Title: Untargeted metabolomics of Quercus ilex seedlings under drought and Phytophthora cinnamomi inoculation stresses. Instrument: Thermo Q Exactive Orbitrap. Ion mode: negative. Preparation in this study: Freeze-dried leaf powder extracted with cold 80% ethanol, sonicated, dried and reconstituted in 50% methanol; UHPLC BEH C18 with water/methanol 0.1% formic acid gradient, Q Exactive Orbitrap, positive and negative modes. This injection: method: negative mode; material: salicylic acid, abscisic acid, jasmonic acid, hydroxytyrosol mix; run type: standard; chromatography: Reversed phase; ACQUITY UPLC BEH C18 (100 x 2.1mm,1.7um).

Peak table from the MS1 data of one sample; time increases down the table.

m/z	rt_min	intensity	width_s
285.878	9.50	8.7e4	9
351.124	9.51	1.2e5	6
546.834	9.51	1.1e5	28
133.923	9.51	1.0e5	6
112.430	9.51	9.2e4	28
604.871	9.51	8.4e4	6
165.055	9.51	8.1e4	7
112.974	9.52	1.9e5	4
135.030	9.52	1.3e5	65
532.843	9.52	1.3e5	108
133.018	9.52	1.1e5	40
469.913	9.52	1.1e5	6
752.820	9.52	1.1e5	19
662.850	9.52	9.8e4	32
251.077	9.52	9.4e4	7
132.982	9.52	8.9e4	8
146.961	9.54	1.9e5	148
111.998	9.54	1.3e5	20
113.123	9.55	1.8e5	45
113.012	9.55	1.6e5	15
365.887	9.55	9.2e4	25
113.555	9.57	9.4e5	8
112.420	9.57	9.2e5	3
118.927	9.57	6.2e5	14
233.948	9.57	1.2e5	45
172.941	9.57	1.1e5	91
390.850	9.57	1.0e5	15
394.843	9.57	9.4e4	20
250.831	9.57	9.2e4	31
628.874	9.57	9.0e4	6
264.909	9.57	8.7e4	11
248.973	9.58	3.1e5	11
394.175	9.58	9.4e4	13
111.975	9.58	8.6e4	15
342.872	9.59	4.3e5	135
112.959	9.59	1.7e5	21
116.924	9.59	1.2e5	23
391.905	9.59	1.0e5	9
302.899	9.59	8.2e4	15
259.933	9.59	8.2e4	6
